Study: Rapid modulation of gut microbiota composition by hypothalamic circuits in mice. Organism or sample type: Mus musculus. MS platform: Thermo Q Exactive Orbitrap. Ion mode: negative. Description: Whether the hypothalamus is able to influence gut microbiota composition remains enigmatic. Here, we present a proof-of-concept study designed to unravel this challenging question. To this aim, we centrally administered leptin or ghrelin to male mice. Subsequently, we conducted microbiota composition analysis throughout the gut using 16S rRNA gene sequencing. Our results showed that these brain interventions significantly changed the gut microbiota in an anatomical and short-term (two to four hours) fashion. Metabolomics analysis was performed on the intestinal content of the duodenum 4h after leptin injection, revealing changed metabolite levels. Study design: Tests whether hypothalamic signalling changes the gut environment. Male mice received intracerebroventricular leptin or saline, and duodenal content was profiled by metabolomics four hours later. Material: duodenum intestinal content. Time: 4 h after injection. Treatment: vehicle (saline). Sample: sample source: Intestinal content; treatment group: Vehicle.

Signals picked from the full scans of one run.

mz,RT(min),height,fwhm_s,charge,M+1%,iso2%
416.2117,1.88,2.9e5,26,-,-,-
418.2272,1.88,2.0e5,26,-,-,-
639.4121,1.88,1.9e5,13,-,-,-
527.2678,1.88,1.7e5,26,1,40,-
117.0091,1.88,1.6e5,13,-,-,-
183.0055,1.88,1.4e5,46,-,-,-
309.1013,1.88,9.0e4,39,-,-,-
350.1071,1.93,4.7e5,13,-,-,-
151.0445,1.93,4.7e5,20,-,-,-
317.0336,1.93,4.1e5,16,-,-,-
197.0097,1.93,3.5e5,20,-,-,-
389.0915,1.93,3.4e5,13,-,-,-
158.0833,1.93,2.7e5,13,-,-,-
475.1980,1.93,2.5e5,16,-,-,-
193.0183,1.93,2.0e5,16,-,-,-
425.0913,1.93,1.8e5,16,-,-,-
360.1850,1.93,1.6e5,23,-,-,-
392.1571,1.93,1.6e5,26,-,-,-
499.2729,1.93,1.5e5,19,-,-,-
360.1487,1.93,1.4e5,19,-,-,-
180.8798,1.99,5.1e5,16,-,-,-
251.0756,1.99,1.9e5,16,-,-,-
281.2484,1.99,5.5e4,39,-,-,-
259.0280,2.04,9.8e5,10,-,-,-
148.9915,2.04,5.6e5,20,-,-,-
367.0871,2.04,5.3e5,20,1,13,-
227.1042,2.04,3.3e5,20,-,-,-
293.0334,2.04,2.3e5,26,-,-,-
68.9940,2.04,7.7e4,42,-,-,-
175.0257,2.09,7.6e5,23,-,-,-
124.9894,2.09,5.8e5,10,-,-,-
290.0516,2.09,5.6e5,10,-,-,-
383.1714,2.09,4.2e5,13,1,24,-
127.0049,2.09,3.8e5,26,-,-,-
83.0142,2.09,3.7e5,13,-,-,-
182.9812,2.09,3.0e5,59,-,-,-
182.9975,2.09,2.8e5,46,-,-,-
525.2524,2.09,2.7e5,13,-,-,-
157.0153,2.09,2.7e5,16,-,-,-
247.0757,2.09,2.5e5,13,-,-,-
101.0254,2.09,2.4e5,16,-,-,-
291.0355,2.09,2.2e5,16,-,-,-
469.2809,2.09,2.2e5,16,-,-,-
478.3172,2.09,2.1e5,13,-,-,-
385.0203,2.09,1.2e5,16,-,-,-
358.1701,2.09,8.9e4,13,-,-,-
327.2333,2.09,6.7e4,30,-,-,-
91.0015,2.15,4.6e5,43,-,-,-
162.0241,2.15,1.7e5,23,-,-,-
117.0570,2.15,1.6e5,62,-,-,-
191.9947,2.15,8.2e4,42,-,-,-
182.9227,2.15,5.9e4,65,-,-,-
631.3504,2.20,5.1e5,30,1,37,-
865.5056,2.20,4.4e5,13,1,63,-
272.1249,2.20,3.6e5,10,-,-,-
472.2232,2.20,3.6e5,10,-,-,-
464.3016,2.20,2.9e5,13,-,-,-
125.0257,2.20,2.6e5,13,-,-,-
155.8753,2.20,2.3e5,39,-,-,-
374.1646,2.20,2.0e5,13,-,-,-
188.9505,2.20,1.6e5,39,-,-,-
149.0289,2.20,1.3e5,16,-,-,-
137.0005,2.20,5.3e4,20,-,-,-
245.0126,2.26,9.5e5,13,-,-,-
181.0516,2.26,8.8e5,13,-,-,-
778.5715,2.26,7.4e5,13,-,-,-
549.2693,2.26,6.5e5,10,-,-,-
203.9978,2.26,5.9e5,10,-,-,-
442.1907,2.26,5.1e5,13,-,-,-
291.0002,2.26,3.9e5,13,-,-,-
529.2833,2.26,3.2e5,13,1,34,-
376.1438,2.26,2.9e5,16,-,-,-
330.1670,2.26,2.8e5,13,-,-,-
515.3048,2.26,2.4e5,23,-,-,-
645.3292,2.26,1.9e5,16,-,-,-
531.2990,2.26,1.8e5,20,-,-,-
183.0052,2.26,1.4e5,23,-,-,-
659.3442,2.26,1.1e5,16,-,-,-
375.2754,2.26,8.6e4,36,-,-,-
248.0236,2.26,7.6e4,20,-,-,-
121.0308,2.26,6.0e4,62,-,-,-
187.0428,2.26,5.6e4,16,-,-,-
139.0160,2.26,3.9e4,20,-,-,-
253.0177,2.31,7.1e5,13,-,-,-
379.0859,2.31,6.5e5,16,1,16,-
249.0076,2.31,6.1e5,13,-,-,-
71.0138,2.31,5.9e5,16,-,-,-
356.1540,2.31,4.1e5,20,1,21,-
89.0222,2.31,3.7e5,43,-,-,-
202.0728,2.31,3.1e5,13,-,-,-
390.1960,2.31,2.6e5,23,-,-,-
173.0465,2.31,1.9e5,20,-,-,-
229.1196,2.31,1.9e5,16,-,-,-
275.0705,2.31,1.7e5,13,-,-,-
381.2286,2.31,1.7e5,16,-,-,-
364.0862,2.31,1.2e5,13,-,-,-
68.9958,2.37,9.6e5,16,-,-,-
146.0471,2.37,8.3e5,13,-,-,-
388.1801,2.37,5.7e5,20,1,20,-
232.0653,2.37,5.3e5,10,-,-,-
